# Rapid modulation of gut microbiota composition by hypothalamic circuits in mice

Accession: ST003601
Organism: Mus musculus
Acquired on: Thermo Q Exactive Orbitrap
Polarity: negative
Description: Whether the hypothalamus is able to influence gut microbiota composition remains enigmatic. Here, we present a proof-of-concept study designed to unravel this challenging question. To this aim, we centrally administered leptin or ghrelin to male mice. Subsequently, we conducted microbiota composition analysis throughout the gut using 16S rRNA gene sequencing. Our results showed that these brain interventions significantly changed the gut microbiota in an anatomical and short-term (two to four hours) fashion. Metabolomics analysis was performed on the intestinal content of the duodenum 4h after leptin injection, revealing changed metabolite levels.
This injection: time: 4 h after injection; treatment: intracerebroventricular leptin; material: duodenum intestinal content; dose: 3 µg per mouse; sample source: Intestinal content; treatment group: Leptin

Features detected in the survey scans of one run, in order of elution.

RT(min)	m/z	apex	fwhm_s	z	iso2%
26.10	141.8691	4.3e5	276	-	-
26.10	168.8372	1.4e5	100	-	-
26.10	210.8678	7.9e4	164	-	-
26.10	132.0679	4.6e4	58	-	-
26.10	238.9320	4.5e4	122	-	-
26.10	228.9045	4.3e4	109	-	-
26.10	313.2388	3.5e4	19	-	-
26.15	186.8984	3.8e5	222	-	-
26.15	91.0284	3.1e5	29	-	-
26.15	130.9935	4.8e4	80	-	-
26.21	172.9587	1.1e5	180	-	-
26.21	139.8738	5.0e4	135	-	-
26.21	181.0728	3.6e4	23	-	-
26.26	183.0003	7.3e4	70	-	-
26.26	145.9509	6.7e4	190	-	-
26.26	174.8295	5.2e4	96	-	-
26.26	194.0829	5.0e4	186	-	-
26.26	98.0258	3.8e4	22	-	-
26.26	172.0276	2.7e4	26	-	-
26.31	118.9321	4.0e4	55	-	-
26.31	144.0465	3.5e4	52	-	-
26.37	90.9812	4.0e5	55	-	-
26.37	90.9864	7.8e4	64	-	-
26.37	183.0047	6.7e4	77	-	-
26.37	138.8614	3.0e4	32	-	-
26.37	73.0296	2.5e4	26	-	-
26.42	235.9264	7.9e4	90	-	-
26.42	173.0941	3.3e4	64	-	-
26.48	91.0270	2.7e5	23	-	-
26.48	146.9398	1.8e5	125	-	-
26.48	66.0097	1.4e5	100	-	-
26.48	170.8850	8.2e4	125	-	-
26.48	165.8377	5.8e4	224	-	-
26.48	191.8632	5.3e4	61	-	-
26.48	147.9713	3.4e4	29	-	-
26.53	146.9841	1.2e5	167	-	-
26.53	146.9732	9.1e4	132	-	-
26.53	467.3013	6.4e4	151	-	-
26.53	163.9093	5.5e4	116	-	-
26.53	61.9901	5.1e4	16	-	-
26.59	90.9802	2.4e5	26	-	-
26.59	182.9962	1.4e5	77	-	-
26.59	240.9111	1.1e5	115	-	-
26.59	91.0226	7.7e4	55	-	-
26.59	182.9229	4.1e4	61	-	-
26.59	266.9249	3.8e4	23	-	-
26.59	175.9821	2.7e4	32	-	-
26.64	265.8771	5.2e4	106	-	-
26.64	143.0362	4.8e4	35	-	-
26.64	191.9295	4.6e4	67	-	-
26.64	450.2860	3.3e4	23	-	-
26.69	188.8623	3.5e5	138	-	-
26.69	82.9466	5.2e4	48	-	-
26.69	299.9308	4.1e4	68	-	-
26.69	144.9786	4.0e4	29	-	-
26.69	326.9036	3.8e4	22	-	-
26.69	780.4814	3.8e4	35	-	-
26.69	162.0785	3.0e4	26	-	-
26.75	143.8662	2.6e5	234	-	-
26.75	229.0095	6.1e4	22	-	-
26.75	145.8633	4.7e4	228	-	-
26.75	125.8742	4.5e4	147	-	-
26.75	272.9117	4.0e4	61	-	-
26.75	130.9935	3.8e4	64	-	-
26.75	228.9042	3.7e4	26	-	-
26.75	284.8382	2.7e4	35	-	-
26.80	180.9006	1.7e5	266	-	-
26.80	104.9550	1.4e5	324	-	-
26.80	187.8705	9.2e4	32	-	-
26.80	136.9110	9.0e4	29	-	-
26.80	182.8976	6.3e4	19	-	-
26.80	178.9213	6.0e4	183	-	-
26.80	217.8780	5.3e4	112	-	-
26.80	213.9173	5.1e4	186	-	-
26.80	226.0653	4.6e4	48	-	-
26.80	282.8409	3.6e4	45	-	-
26.80	163.9300	3.5e4	80	-	-
26.80	115.0161	3.1e4	58	-	-
26.80	160.8802	2.3e4	29	-	-
26.85	197.8086	5.2e5	13	-	-
26.85	158.8478	4.6e5	292	-	-
26.85	195.8116	4.4e5	13	-	-
26.85	166.8340	2.2e5	247	-	-
26.85	199.8057	2.1e5	13	-	-
26.85	253.8267	7.2e4	67	-	-
26.85	233.9302	2.9e4	26	-	-
26.91	313.2384	5.7e4	138	-	-
26.91	136.8958	3.0e4	26	-	-
26.96	220.9273	6.5e4	51	-	-
26.96	157.9717	4.6e4	51	-	-
26.96	177.0415	3.5e4	61	-	-
26.96	141.0206	3.3e4	35	-	-
27.01	63.9925	9.4e4	167	-	-
27.01	172.9423	4.5e4	164	-	-
27.01	237.9504	4.3e4	221	-	-
27.07	116.9299	2.8e5	132	-	-
27.07	183.0051	6.3e4	32	-	-
27.07	132.0679	4.1e4	67	-	-
27.12	235.9539	4.4e5	183	-	-
27.12	208.9351	2.6e5	227	-	-
27.12	182.9976	1.9e5	173	-	-
27.12	213.8841	1.9e5	138	-	-
27.12	315.8334	1.6e5	113	-	-
27.12	303.0833	1.4e5	330	-	-
27.12	163.8739	1.2e5	173	-	-
27.12	317.8304	1.2e5	80	-	-
27.12	159.9730	1.0e5	125	-	-
27.12	142.9829	6.9e4	212	-	-
27.12	390.8540	6.6e4	77	-	-
27.12	183.8989	5.9e4	45	-	-
27.12	128.8793	5.6e4	167	-	-
27.12	117.9299	5.3e4	55	-	-
27.12	255.9219	4.0e4	42	-	-
27.12	209.9348	3.7e4	26	-	-
27.12	246.9271	3.6e4	170	-	-
27.12	61.9751	2.6e4	51	-	-
27.17	91.0270	2.9e5	35	-	-
27.17	157.9773	1.9e5	218	-	-
27.17	374.8799	1.1e5	122	-	-
27.17	146.9624	9.0e4	42	-	-
27.17	182.9777	7.3e4	103	-	-
27.17	187.8547	5.8e4	42	-	-
27.17	104.0363	5.6e4	80	-	-
27.17	148.9812	4.7e4	29	-	-
27.17	162.8951	4.3e4	29	-	-
27.17	73.0296	3.2e4	22	-	-
27.17	160.9166	2.9e4	32	-	-
27.17	163.0412	2.1e4	32	-	-
27.23	162.0571	4.8e4	64	-	-
27.28	210.9321	1.1e5	144	-	-
27.28	248.8871	5.7e4	55	-	-
27.28	316.9100	5.3e4	196	-	-
27.28	149.9987	4.7e4	64	-	-
27.28	99.0095	4.0e4	26	-	-
27.28	155.0474	4.0e4	35	-	-
27.28	173.0576	3.9e4	99	-	-
27.33	68.9958	6.5e5	71	-	-
27.33	264.8800	9.3e4	125	-	-
27.33	187.8722	8.8e4	71	-	-
27.33	267.8476	6.6e4	71	-	-
27.33	320.8420	6.1e4	112	-	-
27.33	184.8951	5.1e4	29	-	-
27.33	266.9248	4.9e4	61	-	-
27.33	183.0574	3.8e4	58	-	-
27.33	325.2384	3.6e4	32	-	-
27.33	138.8613	3.2e4	35	-	-
27.39	172.8688	1.2e5	170	-	-
27.39	181.9482	7.9e4	80	-	-
27.39	132.0314	6.8e4	109	-	-
27.39	183.0046	6.6e4	32	-	-
27.39	293.8225	5.2e4	19	-	-
27.39	376.8769	4.3e4	39	-	-
27.39	163.9300	3.3e4	51	-	-
27.39	190.8556	3.3e4	22	-	-
27.39	265.9115	2.9e4	42	-	-
27.44	90.9811	3.5e5	45	-	-
27.44	187.8534	9.5e4	167	-	-
27.44	202.9298	4.3e4	157	-	-
27.44	73.9707	3.9e4	106	-	-
27.49	86.0001	7.2e5	96	-	-
27.49	289.9020	2.5e5	131	-	-
27.49	182.9809	1.9e5	125	-	-
27.49	291.8990	7.8e4	106	-	-
27.49	322.8390	6.9e4	80	-	-
27.49	236.9535	5.3e4	99	-	-
27.49	432.8383	3.7e4	51	-	-
27.49	176.8442	3.2e4	16	-	-
27.49	307.8733	3.2e4	51	-	-
27.49	336.8160	2.7e4	16	-	-
27.55	90.9809	3.5e5	67	-	-
27.55	316.9212	2.8e5	157	-	-
27.55	218.8768	2.4e5	164	-	-
27.55	90.9935	1.4e5	26	-	-
27.55	347.8610	9.0e4	148	-	-
27.55	265.8506	9.0e4	122	-	-
27.55	170.9453	9.0e4	141	-	-
27.55	349.8579	8.4e4	55	-	-
27.55	229.9375	5.9e4	77	-	-
27.55	365.8321	5.5e4	32	-	-
27.55	172.0988	4.2e4	90	-	-
27.55	214.9540	3.5e4	26	-	-
27.60	187.9425	8.8e4	170	-	-
27.60	193.8548	5.4e4	157	-	-
27.60	147.9713	4.9e4	118	-	-
27.65	185.0574	4.2e4	74	-	-
27.65	153.9011	3.6e4	109	-	-
27.65	451.2699	3.3e4	29	-	-
27.65	282.8409	3.2e4	23	-	-
27.71	91.0276	3.2e5	29	-	-
27.71	90.9819	2.3e5	16	-	-
27.71	90.9799	1.7e5	16	-	-
27.71	401.8989	1.1e5	71	-	-
27.71	220.8735	7.2e4	170	-	-
27.71	486.8759	4.2e4	32	-	-
27.71	280.8540	3.2e4	58	-	-
27.76	192.0344	5.4e4	74	-	-
27.76	272.9117	4.1e4	67	-	-
27.76	139.0160	3.4e4	23	-	-
27.82	68.9958	7.8e5	23	-	-
27.82	219.8459	1.1e5	99	-	-
27.82	417.8726	7.9e4	55	-	-
27.82	221.8428	7.9e4	70	-	-
27.82	187.8703	7.3e4	19	-	-
27.82	363.8347	5.7e4	90	-	-
27.82	181.9006	4.5e4	105	-	-
27.82	194.9067	3.8e4	32	-	-
27.82	255.0294	3.2e4	35	-	-
27.82	121.9526	3.1e4	19	-	-
27.87	182.9974	2.5e5	115	-	-
27.87	332.8951	1.2e5	141	-	-
27.87	192.8563	4.1e4	83	-	-
27.92	293.8227	3.7e4	54	-	-
27.92	147.0146	2.4e4	26	-	-
27.98	187.9351	6.8e4	183	-	-
27.98	154.9294	5.2e4	211	-	-
27.98	295.8199	4.9e4	141	-	-
27.98	139.8739	4.0e4	51	-	-
28.03	186.8648	1.5e5	163	-	-
28.03	232.9318	7.3e4	61	-	-
28.03	237.8614	6.5e4	141	-	-
28.03	164.9950	2.8e4	29	-	-
28.03	160.0415	2.8e4	57	-	-
28.08	262.8829	1.4e5	125	-	-
28.08	91.0144	1.1e5	42	-	-
28.08	305.8760	9.3e4	157	-	-
28.08	61.9864	9.1e4	122	-	-
28.08	222.8302	5.2e4	147	-	-
28.08	232.0464	4.5e4	96	-	-
28.08	187.1094	4.3e4	109	-	-
28.08	162.8332	4.0e4	22	-	-
28.08	226.0650	3.4e4	45	-	-
28.08	143.0361	3.3e4	35	-	-
28.08	181.0725	2.9e4	38	-	-
28.08	185.8964	2.4e4	19	-	-
28.14	90.9805	1.9e5	19	-	-
28.14	163.8407	1.5e5	282	-	-
28.14	146.9610	8.6e4	138	-	-
28.14	91.0203	5.2e4	163	-	-
28.14	169.0630	3.1e4	19	-	-
28.14	115.0162	3.1e4	58	-	-
28.19	170.8718	1.6e5	295	-	-
28.19	209.9348	4.5e4	58	-	-
28.19	146.0292	4.0e4	90	-	-
28.19	191.9295	3.9e4	73	-	-
28.19	159.0321	2.9e4	35	-	-
28.19	304.2363	2.9e4	29	-	-
28.19	190.0190	2.7e4	29	-	-
28.24	147.9642	1.1e5	314	-	-
28.24	261.8129	4.4e4	186	-	-
28.24	282.8410	3.0e4	41	-	-
28.30	231.9438	7.0e5	218	-	-
28.30	249.9220	8.5e4	141	-	-
28.30	327.2330	4.0e4	186	-	-
28.30	222.8961	3.4e4	42	-	-
28.30	376.8769	2.6e4	16	-	-
28.35	248.9219	6.5e5	195	-	-
28.35	258.8187	8.2e4	86	-	-
28.35	278.8570	6.7e4	38	-	-
28.35	295.2279	3.9e4	80	-	-
28.35	236.0053	3.7e4	54	-	-
28.35	177.0417	3.3e4	67	-	-
28.35	156.0677	3.0e4	41	-	-
28.35	338.8132	2.9e4	29	-	-
28.40	161.8436	2.1e5	240	-	-
28.40	206.9223	1.5e5	218	-	-
28.40	94.9725	4.8e4	61	-	-
28.40	336.8158	3.9e4	51	-	-
28.40	181.0377	3.8e4	29	-	-
28.40	147.0058	2.6e4	35	-	-
28.46	91.0274	2.9e5	29	-	-
28.46	183.0006	1.2e5	35	-	-
28.46	224.8276	5.3e4	153	-	-
28.46	204.9325	5.0e4	67	-	-
28.46	325.2387	3.1e4	26	-	-
28.46	62.0013	2.7e4	196	-	-
28.46	299.9193	2.7e4	19	-	-
28.51	68.9955	7.5e5	16	-	-
28.51	183.0051	1.1e5	67	-	-
28.51	146.9732	8.3e4	115	-	-
28.51	208.0547	2.8e4	22	-	-
28.51	326.1875	2.7e4	29	-	-
28.51	157.8729	2.6e4	29	-	-
28.56	216.8813	1.2e5	89	-	-
28.56	256.8219	7.9e4	61	-	-
28.56	128.0115	2.9e4	19	-	-
28.62	159.8463	8.8e4	137	-	-
28.62	262.9373	4.9e4	182	-	-
28.62	146.0293	4.4e4	125	-	-
28.62	182.9253	3.2e4	29	-	-
28.62	248.8872	2.5e4	29	-	-
28.67	259.8158	3.3e5	96	-	-
28.67	90.9817	2.4e5	16	-	-
28.67	201.8025	5.7e4	41	-	-
28.67	124.0416	4.4e4	70	-	-
28.67	162.8330	4.3e4	32	-	-
28.67	280.8539	4.2e4	160	-	-
28.67	194.9895	3.6e4	35	-	-
28.67	92.0351	3.6e4	73	-	-
28.67	170.0548	2.6e4	45	-	-
28.72	68.9958	8.2e5	13	-	-
28.72	453.3045	5.6e4	134	-	-
28.72	219.0148	4.2e4	48	-	-
28.72	141.0318	3.1e4	22	-	-
28.72	201.1250	2.9e4	38	-	-
28.77	91.0273	2.4e5	45	-	-
28.77	90.9859	4.4e4	115	-	-
28.77	91.0224	3.9e4	57	-	-
28.77	101.9819	3.0e4	25	-	-
28.77	182.9613	2.2e4	16	-	-
28.83	205.8403	5.2e4	141	-	-
28.83	129.9375	4.1e4	54	-	-
28.83	121.0420	3.4e4	86	-	-
28.88	90.9807	2.3e5	35	-	-
28.88	113.0257	4.1e4	122	-	-
28.88	208.8454	2.6e4	29	-	-
28.99	132.0679	3.7e4	32	-	-
28.99	183.0108	3.2e4	22	-	-
28.99	127.9406	2.7e4	19	-	-
28.99	62.9925	2.1e4	35	-	-
29.04	182.9828	3.4e5	86	-	-
29.04	182.9979	3.0e5	83	-	-
29.04	112.9912	7.1e4	38	-	-
29.04	164.8402	5.2e4	67	-	-
29.04	253.8348	3.8e4	209	-	-
29.04	162.0571	3.4e4	115	-	-
29.04	251.8383	3.3e4	61	-	-
29.04	209.9348	2.8e4	38	-	-
29.09	255.2330	3.6e4	38	-	-
29.09	177.0419	3.2e4	32	-	-
29.09	271.2276	2.5e4	35	-	-
29.15	172.0988	3.7e4	38	-	-
29.15	163.0412	2.9e4	38	-	-
29.15	222.9031	2.9e4	22	-	-
29.15	148.0450	2.8e4	103	-	-
29.15	160.0416	1.7e4	35	-	-
29.20	63.9925	1.0e5	132	-	-
29.20	176.0393	2.4e4	70	-	-
29.25	182.9828	3.8e5	38	-	-
29.25	61.9860	9.5e4	22	-	-
29.25	400.2790	4.2e4	83	-	-
29.25	94.0121	3.9e4	77	-	-
29.25	117.0571	3.0e4	57	-	-
29.25	177.9140	2.9e4	212	-	-
29.25	161.9146	2.8e4	32	-	-
29.25	144.0466	2.0e4	35	-	-
29.30	146.9743	6.4e4	16	-	-
29.30	174.0417	3.6e4	45	-	-
29.36	91.0149	7.8e4	70	-	-
29.36	182.9750	5.6e4	54	-	-
29.36	115.9220	2.7e4	61	-	-
29.36	121.9526	2.7e4	48	-	-
29.36	147.0152	1.8e4	48	-	-
29.41	187.1093	4.5e4	19	-	-
29.41	91.0204	3.6e4	70	-	-
29.46	91.0074	7.2e5	55	-	-
29.46	182.9977	2.8e5	48	-	-
29.46	90.9815	1.8e5	48	-	-
29.46	182.9226	6.9e4	182	-	-
29.46	146.9625	5.6e4	45	-	-
29.46	173.0575	3.1e4	90	-	-
29.46	401.2913	2.9e4	48	-	-
29.46	197.0439	2.6e4	41	-	-
29.46	201.1252	2.3e4	45	-	-
29.52	82.9724	4.7e5	459	-	-
29.52	140.0114	5.8e4	102	-	-
29.52	222.8963	3.6e4	77	-	-
29.52	136.0358	2.7e4	45	-	-
29.57	143.0362	3.5e4	67	-	-
29.57	112.0417	2.9e4	48	-	-
29.62	91.0275	1.7e5	55	-	-
29.62	182.9782	1.3e5	77	-	-
29.62	127.0526	2.8e4	42	-	-
29.68	304.2362	3.0e4	68	-	-
29.68	155.0111	1.9e4	19	-	-
29.73	91.0014	6.8e5	45	-	-
29.73	183.0052	1.2e5	35	-	-
29.73	137.0004	4.9e4	115	-	-
29.73	166.0268	3.4e4	45	-	-
29.73	94.9726	3.2e4	29	-	-
29.73	99.9268	2.5e4	35	-	-
29.79	128.9343	7.5e5	908	-	-
29.79	113.0194	1.7e4	35	-	-
29.84	182.9813	3.5e5	71	-	-
29.84	182.9816	3.2e5	221	-	-
29.84	183.0575	4.8e4	16	-	-
29.89	182.9243	7.1e4	26	-	-
29.89	298.1564	2.5e4	32	-	-
29.89	148.0528	2.5e4	16	-	-
29.89	780.4796	2.5e4	26	-	-
29.89	112.9556	2.2e4	32	-	-
29.95	91.0287	8.3e4	35	-	-
29.95	182.9709	4.3e4	87	-	-
29.95	123.9356	2.4e4	52	-	-
29.95	199.0193	2.1e4	19	-	-
29.95	176.8440	1.7e4	29	-	-
30.00	132.8691	6.6e5	327	-	-
30.00	154.9326	2.0e4	29	-	-
30.05	82.9723	4.8e5	26	-	-
30.05	183.0550	6.9e4	58	-	-
30.05	229.0862	4.3e4	164	-	-
